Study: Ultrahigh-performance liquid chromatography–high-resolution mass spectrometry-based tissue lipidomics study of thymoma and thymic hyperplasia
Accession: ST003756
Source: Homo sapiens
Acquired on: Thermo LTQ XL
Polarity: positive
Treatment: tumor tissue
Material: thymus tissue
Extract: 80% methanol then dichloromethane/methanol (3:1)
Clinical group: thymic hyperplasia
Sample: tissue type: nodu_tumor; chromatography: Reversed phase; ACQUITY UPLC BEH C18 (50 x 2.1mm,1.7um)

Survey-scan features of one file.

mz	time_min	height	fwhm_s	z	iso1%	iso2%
198.152	10.14	1.4e4	8	-	-	-
752.602	10.14	1.0e4	9	-	-	-
812.639	10.14	8.0e3	7	-	-	-
752.516	10.14	6.6e3	8	-	-	-
172.152	10.14	4.7e3	10	-	-	-
158.081	10.14	4.5e3	59	-	-	-
704.549	10.16	2.4e4	13	1	14	-
200.022	10.16	9.5e3	11	-	-	-
752.493	10.16	6.5e3	9	-	-	-
752.614	10.16	6.2e3	11	-	-	-
223.149	10.16	5.0e3	35	-	-	-
450.298	10.16	4.7e3	30	-	-	-
551.558	10.17	7.9e3	11	-	-	-
849.655	10.17	5.7e3	19	-	-	-
752.594	10.19	1.1e4	10	-	-	-
385.361	10.19	6.1e3	20	-	-	-
256.176	10.19	4.8e3	64	-	-	-
471.451	10.19	4.8e3	11	-	-	-
161.107	10.19	4.5e3	90	-	-	-
732.552	10.19	4.4e3	19	-	-	-
738.623	10.21	4.9e3	48	-	-	-
429.388	10.21	4.5e3	7	-	-	-
384.338	10.22	1.9e4	13	-	-	-
384.326	10.22	9.0e3	21	-	-	-
198.155	10.25	1.2e4	3	-	-	-
200.019	10.25	1.0e4	13	-	-	-
429.501	10.27	5.7e3	8	-	-	-
798.636	10.30	1.2e4	22	1	53	-
384.328	10.32	5.9e3	9	-	-	-
633.476	10.32	5.1e3	19	-	-	-
280.264	10.34	4.5e3	63	-	-	-
384.337	10.35	1.6e4	5	-	-	-
384.324	10.35	8.2e3	70	-	-	-
638.571	10.37	3.5e4	12	1	40	10
774.626	10.37	1.7e4	21	1	27	-
305.303	10.37	5.4e3	7	-	-	-
229.199	10.37	4.8e3	11	-	-	-
200.024	10.38	5.8e3	10	-	-	-
804.588	10.38	5.1e3	13	-	-	-
116.107	10.38	4.6e3	83	-	-	-
998.834	10.40	1.4e4	15	1	73	28
338.329	10.40	9.2e3	47	-	-	-
781.609	10.40	5.2e3	24	1	76	-
385.359	10.42	4.5e3	12	-	-	-
385.339	10.43	5.3e3	23	-	-	-
384.372	10.45	7.4e3	31	-	-	-
429.392	10.45	6.2e3	12	-	-	-
429.482	10.45	5.2e3	8	-	-	-
232.049	10.45	4.8e3	28	-	-	-
338.333	10.47	8.5e3	18	-	-	-
168.123	10.48	7.8e3	14	-	-	-
200.020	10.50	8.5e3	16	-	-	-
664.586	10.53	2.8e4	15	1	39	9
209.154	10.53	4.8e3	64	-	-	-
200.021	10.55	7.8e3	7	-	-	-
704.559	10.55	5.7e3	14	-	-	-
429.372	10.55	4.5e3	31	-	-	-
1024.849	10.57	1.1e4	16	-	-	-
824.651	10.57	7.4e3	18	-	-	-
175.163	10.57	4.8e3	65	-	-	-
754.574	10.60	3.0e4	13	1	36	-
198.152	10.60	1.1e4	6	-	-	-
768.702	10.60	5.4e3	12	-	-	-
384.325	10.61	8.0e3	22	-	-	-
1025.853	10.61	6.1e3	20	-	-	-
780.588	10.61	5.3e3	8	-	-	-
161.107	10.61	4.9e3	65	-	-	-
158.118	10.61	4.4e3	33	-	-	-
750.539	10.63	1.7e4	17	1	42	-
384.371	10.63	7.7e3	42	-	-	-
223.149	10.63	5.4e3	32	-	-	-
812.508	10.63	5.2e3	17	-	-	-
728.593	10.65	1.1e4	13	-	-	-
204.123	10.65	4.6e3	107	-	-	-
384.358	10.66	2.1e4	25	1	20	-
200.017	10.66	7.4e3	8	-	-	-
429.416	10.66	6.8e3	39	-	-	-
429.471	10.66	5.3e3	14	-	-	-
566.550	10.68	4.3e4	13	-	-	-
144.065	10.68	5.6e3	13	-	-	-
824.663	10.68	5.3e3	7	-	-	-
643.516	10.68	4.7e3	23	-	-	-
588.531	10.70	6.6e3	7	-	-	-
384.336	10.73	1.9e4	30	1	23	-
567.553	10.73	1.1e4	15	-	-	-
784.582	10.73	8.8e3	20	1	47	-
758.605	10.73	7.3e3	18	-	-	-
384.364	10.76	1.4e4	5	-	-	-
190.105	10.76	5.7e3	30	-	-	-
200.017	10.79	9.3e3	17	-	-	-
704.547	10.79	5.3e3	13	-	-	-
966.263	10.79	5.1e3	8	-	-	-
172.064	10.79	5.0e3	131	-	-	-
781.618	10.81	7.5e3	17	-	-	-
662.570	10.84	5.1e3	20	-	-	-
864.645	10.84	5.0e3	19	-	-	-
796.584	10.86	5.5e4	13	1	46	-
759.613	10.86	8.4e3	15	1	51	-
759.674	10.86	5.6e3	17	-	-	-
766.573	10.86	5.2e3	34	-	-	-
790.669	10.87	1.1e4	63	-	-	-
200.018	10.87	1.1e4	8	-	-	-
812.696	10.87	5.3e3	12	-	-	-
429.461	10.89	6.2e3	7	-	-	-
759.597	10.89	4.7e3	8	-	-	-
198.151	10.91	1.4e4	6	-	-	-
788.576	10.92	9.9e3	10	-	-	-
197.157	10.92	5.1e3	17	-	-	-
966.285	10.92	4.6e3	5	-	-	-
788.663	10.94	1.3e4	11	-	-	-
788.683	10.94	8.7e3	14	-	-	-
762.655	10.94	5.2e3	19	-	-	-
792.626	10.94	4.8e3	14	-	-	-
800.059	10.95	5.5e3	19	-	-	-
833.648	10.95	5.3e3	16	1	66	-
144.065	10.95	5.1e3	14	-	-	-
429.416	10.97	6.6e3	62	-	-	-
614.547	10.97	6.3e3	13	-	-	-
385.359	10.97	5.2e3	57	-	-	-
592.566	10.99	4.1e4	13	-	-	-
791.624	10.99	3.4e4	16	-	-	-
811.696	10.99	7.3e3	15	-	-	-
826.569	10.99	5.2e3	23	-	-	-
788.653	11.00	2.0e4	21	-	-	-
788.527	11.00	5.1e3	7	-	-	-
407.339	11.00	4.5e3	11	-	-	-
238.095	11.00	4.4e3	70	-	-	-
788.554	11.02	1.0e4	19	1	47	-
814.676	11.02	9.1e3	19	-	-	-
788.674	11.02	8.5e3	19	-	-	-
790.643	11.02	8.0e3	7	-	-	-
789.579	11.02	6.6e3	15	-	-	-
273.494	11.02	5.4e3	20	-	-	-
413.785	11.02	5.2e3	24	-	-	-
807.633	11.02	5.0e3	23	-	-	-
593.568	11.04	1.3e4	13	-	-	-
788.564	11.04	9.7e3	14	-	-	-
338.333	11.04	9.1e3	13	-	-	-
813.628	11.04	7.1e3	10	-	-	-
785.631	11.04	6.3e3	10	-	-	-
384.357	11.05	1.9e4	38	-	-	-
384.337	11.07	1.9e4	24	-	-	-
429.392	11.07	6.2e3	16	-	-	-
734.603	11.07	5.8e3	17	-	-	-
970.718	11.08	8.2e3	15	1	47	-
663.453	11.08	4.4e3	11	-	-	-
139.050	11.10	5.4e3	18	-	-	-
385.339	11.12	5.7e3	29	-	-	-
798.635	11.13	1.3e4	23	1	49	-
200.018	11.13	9.1e3	34	-	-	-
664.587	11.13	5.5e3	24	-	-	-
338.334	11.13	5.4e3	5	-	-	-
198.148	11.15	1.5e4	28	-	-	-
730.575	11.17	6.5e3	11	-	-	-
115.086	11.17	5.0e3	28	-	-	-
139.058	11.17	5.0e3	40	-	-	-
778.573	11.18	3.0e4	18	1	43	-
338.330	11.18	7.7e3	7	-	-	-
172.097	11.18	4.5e3	69	-	-	-
788.595	11.25	5.5e3	15	-	-	-
480.513	11.26	3.8e4	13	1	27	-
644.596	11.26	1.3e4	14	1	43	-
146.081	11.26	6.4e3	33	-	-	-
186.149	11.26	5.7e3	31	-	-	-
810.614	11.28	4.8e3	9	-	-	-
384.328	11.31	9.3e3	22	-	-	-
338.332	11.31	8.8e3	8	-	-	-
384.381	11.31	5.5e3	21	-	-	-
144.102	11.33	1.8e4	163	-	-	-
110.060	11.35	1.5e4	182	-	-	-
762.620	11.35	5.6e3	12	-	-	-
198.145	11.36	1.1e4	16	-	-	-
792.564	11.36	5.7e3	23	-	-	-
200.020	11.38	8.8e3	5	-	-	-
822.635	11.38	6.1e3	16	1	56	-
812.626	11.38	5.9e3	6	-	-	-
384.336	11.40	1.1e4	11	-	-	-
840.646	11.40	4.9e3	28	-	-	-
122.096	11.41	3.4e4	318	-	-	-
384.365	11.41	7.2e3	50	-	-	-
800.067	11.41	4.8e3	24	-	-	-
708.521	11.41	4.6e3	11	-	-	-
759.656	11.46	6.3e3	10	-	-	-
720.551	11.48	5.1e3	19	1	57	-
136.061	11.50	5.2e3	43	-	-	-
728.577	11.51	5.5e3	8	-	-	-
198.146	11.53	1.1e4	12	-	-	-
273.254	11.53	6.3e3	80	-	-	-
598.575	11.53	6.3e3	79	-	-	-
158.118	11.53	4.7e3	50	-	-	-
565.564	11.55	4.6e3	17	-	-	-
102.126	11.56	1.1e4	6	-	-	-
429.393	11.56	7.6e3	7	-	-	-
652.550	11.56	6.0e3	10	-	-	-
115.123	11.56	4.7e3	79	-	-	-
384.335	11.58	1.9e4	21	1	30	-
816.636	11.58	1.2e4	39	-	-	-
239.147	11.58	6.1e3	28	-	-	-
384.372	11.58	6.0e3	9	-	-	-
788.582	11.58	5.4e3	26	-	-	-
